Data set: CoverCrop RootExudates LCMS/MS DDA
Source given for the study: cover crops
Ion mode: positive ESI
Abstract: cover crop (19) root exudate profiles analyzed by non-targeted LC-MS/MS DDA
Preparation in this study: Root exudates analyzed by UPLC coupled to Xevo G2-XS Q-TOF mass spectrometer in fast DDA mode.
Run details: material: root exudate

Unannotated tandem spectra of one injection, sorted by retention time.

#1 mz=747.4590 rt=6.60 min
119.0909 -> 5
145.0501 -> 100
146.0459 -> 5
146.0549 -> 12
175.1566 -> 7
177.1625 -> 4
177.1715 -> 4
205.1945 -> 5
207.1776 -> 5
217.1932 -> 24
217.2087 -> 6
229.1933 -> 5
241.1898 -> 5
393.3668 -> 10
395.3679 -> 5
405.3500 -> 9
406.3663 -> 4
423.3627 -> 57
424.3656 -> 22
441.3698 -> 25
441.3938 -> 10
442.3764 -> 10

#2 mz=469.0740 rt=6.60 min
114.0923 -> 36
138.1276 -> 11
182.1568 -> 13
186.9993 -> 100
187.0101 -> 38
189.0536 -> 12
202.0364 -> 10
204.9828 -> 8
207.0703 -> 21
208.0723 -> 9
210.1527 -> 26
228.1603 -> 9
265.1031 -> 49
274.1141 -> 8
284.2204 -> 9
327.2858 -> 8
352.0874 -> 8
358.2596 -> 9
358.2954 -> 9
396.3496 -> 10
433.0883 -> 8
451.0977 -> 21

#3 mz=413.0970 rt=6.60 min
114.0917 -> 4
121.0267 -> 2
149.0232 -> 100
150.0252 -> 2
150.0333 -> 4
189.0557 -> 12
207.0654 -> 39
208.0717 -> 7
265.1101 -> 5
297.0390 -> 5
332.1311 -> 5

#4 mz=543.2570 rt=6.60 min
85.0272 -> 32
95.0845 -> 22
97.0304 -> 21
127.0403 -> 29
141.0185 -> 100
145.0470 -> 43
159.0325 -> 30
198.1937 -> 19
203.1785 -> 13
254.1763 -> 24
267.2163 -> 18
275.2020 -> 56
276.2112 -> 14
315.1263 -> 15
397.3017 -> 13
405.3576 -> 22
423.3613 -> 20
423.3742 -> 16
424.3616 -> 24
471.3741 -> 29
503.2129 -> 15
543.2550 -> 49

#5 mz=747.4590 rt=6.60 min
109.1032 -> 5
137.1327 -> 5
145.0500 -> 100
146.0524 -> 4
175.1505 -> 4
201.1634 -> 3
205.1584 -> 7
207.1743 -> 4
217.1902 -> 8
217.2013 -> 16
223.1650 -> 4
231.2089 -> 5
241.1987 -> 3
245.2296 -> 4
307.1076 -> 3
405.3550 -> 13
423.3573 -> 24
423.3712 -> 28
424.3675 -> 17
441.3734 -> 38
442.3810 -> 7
464.2259 -> 7

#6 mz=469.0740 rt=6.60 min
100.1133 -> 6
114.0926 -> 32
114.1011 -> 9
121.1131 -> 7
125.0991 -> 5
149.0311 -> 9
155.0757 -> 6
166.1302 -> 4
187.0013 -> 100
188.0052 -> 5
207.0616 -> 13
208.0719 -> 5
210.1485 -> 11
212.1682 -> 6
228.1602 -> 6
265.1057 -> 10
265.1164 -> 16
369.1003 -> 4
379.3203 -> 8
394.0327 -> 5
397.3141 -> 4
451.1098 -> 8

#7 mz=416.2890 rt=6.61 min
99.0482 -> 20
100.1106 -> 19
143.0888 -> 39
149.0980 -> 24
157.1013 -> 20
191.0697 -> 20
201.1606 -> 72
201.1719 -> 21
208.0667 -> 18
227.1794 -> 21
228.1748 -> 50
229.1653 -> 79
271.2035 -> 38
290.1058 -> 22
296.1438 -> 19
316.2253 -> 100
316.7306 -> 27
334.2368 -> 85
334.2571 -> 35
334.8409 -> 21
335.1227 -> 21
376.1552 -> 24

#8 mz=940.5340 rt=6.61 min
147.0706 -> 11
160.0612 -> 77
306.1204 -> 60
307.1279 -> 11
307.1372 -> 11
336.0881 -> 53
337.1149 -> 9
354.1019 -> 10
421.3502 -> 12
423.3509 -> 12
423.3708 -> 25
439.3440 -> 16
439.3639 -> 26
441.3660 -> 39
441.3841 -> 12
442.3763 -> 17
482.1483 -> 50
482.1656 -> 37
500.1640 -> 17
794.4633 -> 41
795.4681 -> 26
940.5209 -> 100

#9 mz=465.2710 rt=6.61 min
88.0431 -> 3
114.0589 -> 3
145.1062 -> 4
149.0265 -> 3
179.0717 -> 4
207.0530 -> 3
207.0706 -> 5
231.1427 -> 6
236.1406 -> 5
237.0366 -> 6
265.1092 -> 3
268.1384 -> 4
269.1160 -> 4
275.1682 -> 3
282.2427 -> 100
283.2371 -> 11
283.2549 -> 5
309.0765 -> 3
322.2115 -> 3
378.3117 -> 3
383.0941 -> 6
404.2682 -> 3

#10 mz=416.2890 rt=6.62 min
119.0855 -> 20
159.1173 -> 35
166.9902 -> 20
171.0696 -> 20
173.1330 -> 27
175.1154 -> 22
196.1795 -> 23
201.1629 -> 62
203.1133 -> 23
208.0611 -> 29
209.1079 -> 28
229.1604 -> 100
233.1415 -> 20
246.1244 -> 48
271.2106 -> 21
275.2115 -> 20
299.2022 -> 32
309.0980 -> 24
317.0981 -> 42
327.0314 -> 21
369.8189 -> 22
405.3303 -> 27

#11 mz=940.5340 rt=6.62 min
141.0188 -> 7
160.0586 -> 61
160.0681 -> 23
288.1139 -> 15
306.1195 -> 100
307.1282 -> 14
336.0912 -> 75
421.3448 -> 11
423.3540 -> 13
423.3769 -> 8
424.3744 -> 10
439.3592 -> 17
441.3701 -> 24
442.3679 -> 8
482.1531 -> 58
500.1753 -> 13
635.4539 -> 8
794.4691 -> 32
794.5148 -> 13
795.4592 -> 12
795.4955 -> 15
940.5267 -> 76

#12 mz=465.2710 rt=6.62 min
80.0285 -> 6
121.0292 -> 6
149.0314 -> 9
167.1090 -> 10
171.1057 -> 12
185.1003 -> 10
186.1154 -> 8
240.8536 -> 7
281.1432 -> 8
282.2433 -> 100
283.2484 -> 17
293.1511 -> 8
293.1725 -> 7
298.2433 -> 13
317.2832 -> 6
328.1798 -> 6
348.6657 -> 7
365.0910 -> 8
431.1998 -> 6
447.2625 -> 9
447.3280 -> 7
448.2675 -> 10

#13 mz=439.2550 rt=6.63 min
89.0614 -> 3
149.0239 -> 15
163.1515 -> 4
201.0644 -> 4
205.1676 -> 3
207.0575 -> 4
207.0664 -> 15
210.1512 -> 3
216.1855 -> 3
219.1800 -> 3
225.1581 -> 3
227.1777 -> 3
238.2193 -> 4
239.2270 -> 4
256.2260 -> 100
257.2259 -> 9
265.1036 -> 15
265.1151 -> 10
266.1177 -> 3
277.0706 -> 10
400.0801 -> 3
439.2597 -> 5

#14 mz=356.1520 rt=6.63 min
93.0697 -> 23
100.1162 -> 29
114.0924 -> 100
133.0956 -> 19
151.0591 -> 16
155.1359 -> 33
162.0100 -> 55
166.1194 -> 31
167.1249 -> 13
195.0206 -> 17
233.0883 -> 13
237.1071 -> 18
237.1526 -> 19
239.0579 -> 18
239.1029 -> 24
272.1751 -> 16
279.2076 -> 40
295.0718 -> 26
295.1786 -> 19
316.1869 -> 17
339.1476 -> 36
341.1582 -> 16

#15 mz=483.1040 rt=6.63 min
127.0195 -> 15
133.1053 -> 38
149.0208 -> 30
185.0739 -> 19
187.0026 -> 18
193.1331 -> 22
207.0559 -> 21
207.0633 -> 59
229.0454 -> 100
229.0609 -> 14
230.0405 -> 15
235.1345 -> 13
253.1335 -> 29
265.1086 -> 32
267.1175 -> 17
276.2272 -> 13
281.1246 -> 21
283.0997 -> 15
364.0462 -> 13
368.1988 -> 13
377.6544 -> 23
401.0151 -> 23

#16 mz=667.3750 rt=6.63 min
89.0606 -> 27
121.0630 -> 100
122.0690 -> 26
126.0403 -> 32
133.0851 -> 32
133.0939 -> 43
157.0517 -> 23
163.1448 -> 22
165.0888 -> 97
173.1004 -> 32
177.1120 -> 30
178.1298 -> 23
209.1154 -> 51
248.1452 -> 39
335.2855 -> 23
366.6836 -> 25
388.1754 -> 23
413.1330 -> 23
435.1287 -> 45
461.1451 -> 27
563.1734 -> 27
596.9991 -> 24

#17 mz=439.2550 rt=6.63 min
109.0627 -> 6
149.0208 -> 20
149.0294 -> 26
151.0371 -> 8
189.0516 -> 8
189.0617 -> 15
207.0648 -> 59
208.0673 -> 9
213.1979 -> 9
240.2108 -> 10
256.2291 -> 100
257.2273 -> 12
265.1041 -> 34
265.1183 -> 12
265.2447 -> 7
266.1232 -> 8
277.0797 -> 17
351.1384 -> 8
382.1018 -> 7
421.1601 -> 7
421.3554 -> 10
439.2497 -> 25

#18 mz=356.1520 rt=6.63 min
81.0695 -> 27
92.0649 -> 18
100.0736 -> 20
103.0593 -> 23
109.0749 -> 19
114.0912 -> 100
114.9926 -> 20
132.1105 -> 17
133.1064 -> 25
135.1184 -> 18
139.1413 -> 19
141.0870 -> 26
155.1316 -> 87
164.1499 -> 25
182.2003 -> 22
202.0923 -> 23
218.1475 -> 20
237.1366 -> 46
246.1794 -> 22
261.1255 -> 27
297.0620 -> 18
315.1406 -> 22

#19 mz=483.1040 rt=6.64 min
149.0253 -> 36
170.0717 -> 21
193.1197 -> 19
207.0655 -> 35
208.0620 -> 17
220.1953 -> 18
222.9362 -> 15
224.2080 -> 22
227.1743 -> 20
229.0408 -> 45
229.0559 -> 100
245.0944 -> 18
250.9584 -> 23
252.1457 -> 15
253.1343 -> 18
268.2241 -> 20
281.1456 -> 22
317.1063 -> 19
319.1880 -> 24
335.1059 -> 16
423.2909 -> 26
443.2154 -> 16

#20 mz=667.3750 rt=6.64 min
121.0675 -> 33
133.0874 -> 100
147.0830 -> 43
165.0869 -> 43
165.1022 -> 41
191.1134 -> 40
209.1230 -> 45
230.1351 -> 43
266.1232 -> 56
269.0947 -> 32
367.1037 -> 54
421.1240 -> 75
461.1396 -> 63
541.6944 -> 43
552.1700 -> 50
564.1858 -> 33
607.3725 -> 49
622.3764 -> 40
628.3097 -> 40
642.4176 -> 44
649.3378 -> 32
650.1766 -> 37

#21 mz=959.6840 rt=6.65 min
141.0244 -> 1
151.0464 -> 1
221.1469 -> 2
306.0980 -> 2
401.1530 -> 2
402.1469 -> 1
435.3374 -> 1
437.3560 -> 2
439.3503 -> 2
439.3660 -> 2
441.3706 -> 2
456.3588 -> 2
457.3630 -> 3
458.3634 -> 2
458.3897 -> 1
475.3759 -> 2
597.3709 -> 1
599.4003 -> 4
788.2615 -> 1
797.5033 -> 2
942.4965 -> 2
959.6775 -> 100

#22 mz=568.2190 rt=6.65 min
171.0073 -> 36
207.0652 -> 22
207.0714 -> 43
229.0444 -> 59
229.0555 -> 88
232.0836 -> 17
265.1384 -> 17
283.2340 -> 18
284.1008 -> 18
328.2349 -> 29
343.1867 -> 17
359.1588 -> 81
375.2221 -> 17
397.3026 -> 28
413.1172 -> 42
413.1303 -> 100
414.1410 -> 19
435.0998 -> 56
471.0820 -> 26
525.2161 -> 19
527.2976 -> 32
551.2241 -> 52

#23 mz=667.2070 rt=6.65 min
100.1212 -> 51
149.0310 -> 55
163.0800 -> 34
177.0403 -> 39
207.0679 -> 100
232.1797 -> 35
245.0821 -> 36
262.1480 -> 35
297.2568 -> 31
331.0862 -> 32
341.0305 -> 32
387.7942 -> 37
442.3385 -> 46
461.1581 -> 42
533.2590 -> 50
534.2373 -> 32
574.9584 -> 37
580.7263 -> 38
591.1779 -> 69
645.2704 -> 32
650.2164 -> 42
662.5523 -> 33

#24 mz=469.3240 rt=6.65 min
100.1114 -> 19
105.0380 -> 11
114.0930 -> 44
117.1439 -> 16
154.1411 -> 13
161.1303 -> 15
182.1536 -> 16
187.0004 -> 100
207.0687 -> 44
210.1475 -> 19
228.1609 -> 15
265.1089 -> 21
266.1112 -> 17
279.2092 -> 14
283.1495 -> 21
284.2650 -> 14
305.1038 -> 17
341.2425 -> 14
342.2557 -> 17
353.0759 -> 13
378.3145 -> 34
451.1018 -> 12

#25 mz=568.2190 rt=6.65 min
207.0690 -> 94
225.1374 -> 65
229.0396 -> 44
232.0645 -> 48
232.0894 -> 40
243.1751 -> 37
296.2491 -> 64
326.1133 -> 40
355.0951 -> 40
359.1632 -> 100
386.0544 -> 39
412.1267 -> 49
413.1108 -> 63
413.1275 -> 77
435.1228 -> 41
465.0430 -> 53
469.1653 -> 45
473.2105 -> 52
506.2248 -> 58
545.2917 -> 59
550.4034 -> 54
551.2178 -> 41

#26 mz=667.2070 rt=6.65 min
216.1070 -> 7
219.0906 -> 5
247.0971 -> 12
255.0878 -> 5
265.1168 -> 9
322.0689 -> 5
331.2602 -> 7
343.1962 -> 9
380.3908 -> 6
406.1125 -> 6
435.1411 -> 5
461.1478 -> 9
472.2494 -> 7
481.1007 -> 5
484.1993 -> 5
518.8309 -> 5
544.9072 -> 5
548.2086 -> 12
550.0258 -> 7
570.3645 -> 6
629.3550 -> 6
667.2090 -> 100

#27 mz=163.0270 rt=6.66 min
91.0518 -> 2
91.0571 -> 5
115.0494 -> 3
115.0565 -> 6
117.0719 -> 4
119.0869 -> 20
128.0620 -> 3
129.0680 -> 3
130.0766 -> 4
147.0266 -> 100
148.0343 -> 54
149.0320 -> 3
149.0445 -> 4

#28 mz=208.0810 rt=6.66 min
84.9603 -> 65
122.0322 -> 4
152.0617 -> 10
165.0697 -> 32
165.0797 -> 13
166.0775 -> 12
191.0744 -> 12
191.0807 -> 4
192.0814 -> 26
193.0879 -> 100
193.0994 -> 27
194.0943 -> 15

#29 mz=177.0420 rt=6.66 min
121.0654 -> 7
121.0722 -> 4
128.0592 -> 6
129.0625 -> 2
129.0693 -> 7
147.0271 -> 53
148.0350 -> 2
161.0426 -> 100
162.0497 -> 87
163.0439 -> 3
163.0563 -> 8

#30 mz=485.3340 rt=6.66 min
100.1102 -> 16
109.0643 -> 12
166.1235 -> 18
203.1181 -> 13
207.0663 -> 10
249.1878 -> 10
265.2219 -> 10
266.2083 -> 100
266.2202 -> 72
267.2197 -> 25
283.2416 -> 57
284.2237 -> 61
284.2412 -> 18
285.2304 -> 9
291.0902 -> 9
301.2576 -> 9
411.2886 -> 11
421.0581 -> 9
439.3771 -> 10
467.3312 -> 10
467.3573 -> 10
468.3701 -> 9

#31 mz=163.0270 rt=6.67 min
91.0518 -> 5
91.0567 -> 4
104.0611 -> 2
115.0536 -> 7
115.0642 -> 3
117.0686 -> 3
119.0868 -> 26
128.0612 -> 4
129.0725 -> 3
147.0264 -> 100
148.0341 -> 72
149.0379 -> 6
149.0474 -> 3

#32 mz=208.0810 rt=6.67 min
84.9612 -> 73
152.0629 -> 18
165.0693 -> 26
165.0782 -> 11
166.0783 -> 10
191.0745 -> 8
192.0818 -> 31
192.0907 -> 8
193.0884 -> 100
194.0865 -> 6
194.0948 -> 9
206.0990 -> 10

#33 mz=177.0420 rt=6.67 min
115.0547 -> 3
121.0649 -> 5
128.0615 -> 10
129.0708 -> 16
129.0770 -> 4
133.1034 -> 4
143.0844 -> 2
147.0266 -> 56
148.0290 -> 4
161.0416 -> 100
161.0506 -> 25
162.0493 -> 98
163.0510 -> 7
163.0600 -> 4

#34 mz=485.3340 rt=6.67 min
156.0033 -> 7
166.1228 -> 10
193.1381 -> 8
210.0536 -> 8
236.9441 -> 8
238.9387 -> 12
246.2189 -> 8
266.2099 -> 100
266.2276 -> 20
267.2136 -> 19
267.2310 -> 11
275.1774 -> 12
279.2196 -> 8
282.0635 -> 7
283.2371 -> 43
284.2242 -> 43
301.2551 -> 13
321.0131 -> 17
321.0246 -> 14
322.0215 -> 9
403.0979 -> 14
444.1293 -> 12

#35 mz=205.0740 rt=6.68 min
119.0850 -> 4
128.0627 -> 6
129.0693 -> 7
141.0650 -> 4
141.0719 -> 5
142.0748 -> 9
142.0835 -> 8
143.0870 -> 7
147.0287 -> 17
148.0356 -> 27
156.0924 -> 5
157.1015 -> 84
158.1069 -> 5
161.0428 -> 65
162.0495 -> 100
163.0577 -> 28
172.1224 -> 9
172.1312 -> 5
175.0580 -> 52
176.0592 -> 15
176.0675 -> 35
177.0737 -> 27

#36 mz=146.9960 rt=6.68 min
68.9790 -> 13
77.0397 -> 13
91.0540 -> 5
102.0445 -> 7
103.0552 -> 100
104.0560 -> 7
115.0543 -> 67
116.0571 -> 4
121.0104 -> 93
121.0173 -> 47
122.0200 -> 5
145.0075 -> 4

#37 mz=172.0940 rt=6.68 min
115.0543 -> 8
128.0612 -> 5
129.0698 -> 9
141.0708 -> 38
142.0779 -> 100
143.0802 -> 9
143.0901 -> 3
157.1026 -> 33

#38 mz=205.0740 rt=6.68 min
93.0716 -> 3
119.0858 -> 4
128.0618 -> 4
129.0728 -> 9
130.0745 -> 3
141.0708 -> 5
142.0780 -> 16
143.0867 -> 5
147.0262 -> 15
148.0351 -> 28
149.0422 -> 3
156.0945 -> 4
157.1012 -> 98
158.1057 -> 7
161.0424 -> 65
162.0501 -> 100
163.0565 -> 33
172.1256 -> 13
175.0582 -> 52
176.0661 -> 49
177.0728 -> 28
178.0765 -> 5

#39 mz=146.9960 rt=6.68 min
68.9826 -> 7
77.0393 -> 34
91.0565 -> 5
97.0083 -> 3
102.0450 -> 4
102.0502 -> 4
103.0559 -> 100
104.0629 -> 7
115.0550 -> 59
121.0097 -> 66
121.0178 -> 13
131.0844 -> 5

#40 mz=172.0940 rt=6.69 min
115.0549 -> 8
129.0669 -> 4
129.0757 -> 5
141.0701 -> 33
142.0778 -> 100
143.0767 -> 5
155.0885 -> 3
156.0940 -> 4
157.0935 -> 8
157.1035 -> 31

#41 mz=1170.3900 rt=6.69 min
407.1109 -> 13
791.2333 -> 100
791.7356 -> 50
792.2346 -> 35
792.7386 -> 9
793.2262 -> 4
972.8089 -> 3
980.2708 -> 5
980.2941 -> 10
980.7885 -> 26
981.2879 -> 25
981.7900 -> 15
982.2744 -> 4
982.3020 -> 5

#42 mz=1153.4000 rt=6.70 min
769.2339 -> 3
791.2343 -> 100
792.2372 -> 30
793.2293 -> 3

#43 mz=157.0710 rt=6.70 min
115.0561 -> 28
116.0576 -> 4
128.0610 -> 4
128.0696 -> 5
129.0709 -> 3
141.0705 -> 100
142.0783 -> 51
143.0825 -> 6

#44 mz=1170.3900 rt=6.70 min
407.1124 -> 11
408.1220 -> 3
791.2313 -> 100
791.7308 -> 47
792.2339 -> 46
792.7270 -> 9
793.2175 -> 3
808.2202 -> 2
972.3209 -> 2
972.8133 -> 4
973.3051 -> 3
980.2816 -> 10
980.3127 -> 4
980.7862 -> 34
981.2863 -> 26
981.7932 -> 10
982.2812 -> 3
982.3309 -> 3

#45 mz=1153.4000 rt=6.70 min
407.1170 -> 6
769.2346 -> 2
791.2338 -> 100
792.2385 -> 27
793.2234 -> 2

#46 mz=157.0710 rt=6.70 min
115.0543 -> 20
127.0594 -> 3
128.0558 -> 2
128.0652 -> 4
129.0669 -> 2
141.0707 -> 100
142.0764 -> 51

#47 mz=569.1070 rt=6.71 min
149.0213 -> 11
149.0305 -> 6
171.0089 -> 7
189.0581 -> 3
207.0660 -> 35
223.1469 -> 3
229.0455 -> 100
230.0464 -> 6
230.0618 -> 7
247.1031 -> 3
355.0724 -> 3
381.1108 -> 3
395.0783 -> 13
403.0975 -> 3
413.1251 -> 37
414.1271 -> 9
435.1030 -> 17
435.1192 -> 13
436.1051 -> 4
453.1181 -> 23
523.1249 -> 9
563.4601 -> 4

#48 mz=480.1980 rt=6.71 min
88.0380 -> 7
98.0252 -> 11
149.0231 -> 33
170.1155 -> 13
170.1262 -> 8
174.0771 -> 7
180.1022 -> 22
189.0508 -> 8
198.1108 -> 12
207.0661 -> 81
208.0640 -> 10
228.1599 -> 6
247.0951 -> 8
256.1471 -> 10
256.1582 -> 13
265.1065 -> 100
265.1197 -> 18
266.1086 -> 5
266.1202 -> 9
288.1718 -> 10
386.1658 -> 6
462.2093 -> 6

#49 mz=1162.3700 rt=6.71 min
380.1748 -> 10
407.1096 -> 9
553.9471 -> 36
636.0162 -> 15
637.0323 -> 14
718.1038 -> 100
719.0989 -> 16
719.1329 -> 9
771.2420 -> 9
782.7407 -> 9
783.7352 -> 17
785.2107 -> 23
791.2264 -> 10
791.2545 -> 17
791.7307 -> 32
801.2089 -> 19
972.2827 -> 12
972.7947 -> 15
973.2940 -> 17
974.2708 -> 16
1081.2772 -> 12
1162.3538 -> 33

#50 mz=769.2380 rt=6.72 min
213.1206 -> 2
325.0284 -> 2
407.1142 -> 100
408.1157 -> 15
408.1292 -> 4
440.9221 -> 3
445.2867 -> 2
522.9975 -> 9
524.0038 -> 4
605.0849 -> 19
605.1146 -> 3
606.0718 -> 2
606.0881 -> 7
650.4035 -> 2
681.2726 -> 3
687.1626 -> 26
687.1957 -> 3
688.1689 -> 20
751.3550 -> 3
752.0455 -> 2
766.1133 -> 2
769.2462 -> 52

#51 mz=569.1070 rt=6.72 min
149.0249 -> 9
171.0002 -> 4
189.0631 -> 4
207.0677 -> 34
208.0754 -> 4
229.0486 -> 100
230.0556 -> 10
355.0807 -> 5
395.0729 -> 4
403.1039 -> 5
413.1122 -> 9
413.1294 -> 19
414.1261 -> 4
414.1396 -> 2
430.1162 -> 3
435.1009 -> 13
435.1171 -> 4
453.1179 -> 12
454.1221 -> 2
523.1142 -> 3
524.1281 -> 2
533.3090 -> 4

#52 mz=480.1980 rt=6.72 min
86.0658 -> 3
98.0247 -> 9
139.0445 -> 3
149.0177 -> 7
149.0277 -> 30
170.1068 -> 3
170.1171 -> 9
174.0766 -> 5
180.1048 -> 15
189.0543 -> 10
198.1083 -> 7
198.1232 -> 4
207.0645 -> 66
208.0606 -> 5
228.1626 -> 8
238.1462 -> 4
256.1550 -> 19
265.1058 -> 100
266.1028 -> 4
266.1180 -> 7
363.1198 -> 4
462.2111 -> 7

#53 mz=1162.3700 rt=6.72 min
407.1073 -> 13
463.6722 -> 11
553.9509 -> 15
636.0232 -> 17
718.0991 -> 100
719.0994 -> 21
720.1228 -> 11
769.2582 -> 14
770.2617 -> 26
771.2495 -> 12
783.2681 -> 35
783.7334 -> 14
784.2272 -> 11
785.2023 -> 24
800.2747 -> 25
801.2091 -> 23
972.2931 -> 24
972.7890 -> 16
973.2914 -> 46
1081.2916 -> 16
1155.3892 -> 11
1162.3649 -> 20

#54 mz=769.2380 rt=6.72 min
174.1495 -> 6
186.1309 -> 3
407.1138 -> 100
408.1149 -> 7
505.2043 -> 3
523.0009 -> 10
576.2275 -> 4
587.0665 -> 3
605.0681 -> 12
605.0920 -> 12
605.1187 -> 5
607.0655 -> 4
607.1124 -> 4
687.1639 -> 45
687.2106 -> 5
688.1541 -> 7
688.1782 -> 4
689.1676 -> 5
722.0795 -> 3
729.5491 -> 11
760.6002 -> 6
769.2408 -> 67

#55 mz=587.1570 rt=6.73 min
99.0170 -> 8
149.0264 -> 29
150.0319 -> 6
175.0917 -> 6
189.0627 -> 18
207.0661 -> 100
208.0671 -> 19
215.0913 -> 10
247.1014 -> 21
277.0728 -> 28
355.0829 -> 14
355.0993 -> 9
360.1693 -> 7
413.1255 -> 13
459.8769 -> 11
461.2126 -> 13
492.8365 -> 6
524.3033 -> 7
539.2135 -> 11
569.1831 -> 12
571.2275 -> 6
573.1595 -> 8

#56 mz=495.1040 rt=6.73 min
149.0246 -> 36
149.0365 -> 6
155.0158 -> 5
189.0641 -> 6
193.0484 -> 17
193.0578 -> 18
201.1618 -> 5
205.0520 -> 24
218.8580 -> 10
245.0464 -> 9
249.0761 -> 13
249.1304 -> 5
251.0924 -> 100
252.0909 -> 7
263.0947 -> 43
265.1080 -> 6
285.0720 -> 10
413.1041 -> 6
451.1843 -> 8
453.1187 -> 8
454.1142 -> 17
454.1295 -> 12

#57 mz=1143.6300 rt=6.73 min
326.1301 -> 25
363.1408 -> 50
407.1018 -> 35
407.1259 -> 25
462.4033 -> 64
509.2028 -> 45
509.2193 -> 23
540.1801 -> 100
572.3547 -> 39
598.3981 -> 22
620.1548 -> 25
629.2737 -> 21
675.7937 -> 27
685.2339 -> 38
732.6078 -> 24
785.2347 -> 22
791.2423 -> 52
827.3523 -> 57
870.3165 -> 32
980.8265 -> 70
981.3267 -> 22
1053.8147 -> 22

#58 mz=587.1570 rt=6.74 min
149.0181 -> 14
149.0275 -> 43
189.0527 -> 13
189.0633 -> 7
207.0654 -> 100
207.0743 -> 36
216.0983 -> 6
228.1588 -> 7
247.0962 -> 19
265.1005 -> 5
265.1107 -> 6
277.0694 -> 11
277.0985 -> 6
355.0782 -> 9
374.0037 -> 5
413.1270 -> 8
421.1482 -> 5
487.3900 -> 6
488.3104 -> 5
569.3808 -> 5
570.4705 -> 7
587.1584 -> 10

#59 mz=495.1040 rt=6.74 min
149.0268 -> 81
150.0338 -> 14
166.1235 -> 12
174.1490 -> 11
193.0487 -> 31
205.0515 -> 64
207.0671 -> 16
251.0924 -> 100
251.1077 -> 26
252.0876 -> 10
263.0903 -> 43
263.1058 -> 17
264.0893 -> 15
267.0942 -> 13
294.2816 -> 35
312.2896 -> 15
406.2542 -> 15
454.1126 -> 15
454.1301 -> 17
454.1498 -> 14
466.2470 -> 13
478.3120 -> 11

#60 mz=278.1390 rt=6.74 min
107.0878 -> 3
136.0818 -> 2
150.0916 -> 100
151.0963 -> 9
178.0870 -> 6
201.0469 -> 77
232.1687 -> 9
232.1792 -> 6
233.1792 -> 4
260.1621 -> 10
260.1713 -> 5

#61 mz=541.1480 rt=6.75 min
91.0586 -> 7
149.0214 -> 17
171.0028 -> 9
207.0565 -> 10
207.0678 -> 25
215.0540 -> 7
216.1277 -> 7
229.0394 -> 25
229.0500 -> 100
230.0489 -> 11
265.1177 -> 12
277.0764 -> 8
328.1351 -> 15
335.1163 -> 7
421.1085 -> 29
422.1243 -> 9
425.1472 -> 15
437.1459 -> 9
437.3132 -> 8
451.1752 -> 8
456.2121 -> 8
523.2695 -> 12

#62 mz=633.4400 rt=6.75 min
158.0889 -> 49
207.0625 -> 29
288.1698 -> 36
333.2190 -> 33
349.1439 -> 27
357.1647 -> 31
381.0592 -> 33
381.1082 -> 39
407.1148 -> 28
438.6608 -> 47
439.3376 -> 26
439.3571 -> 26
455.9567 -> 37
457.2057 -> 25
461.1473 -> 23
461.1634 -> 43
466.3419 -> 23
480.1096 -> 38
524.9055 -> 32
552.2876 -> 100
572.3624 -> 24
588.3612 -> 25

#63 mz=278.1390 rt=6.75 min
93.0698 -> 2
150.0918 -> 60
151.0984 -> 2
173.0530 -> 4
178.0869 -> 3
201.0475 -> 100
232.1686 -> 5
260.1666 -> 6
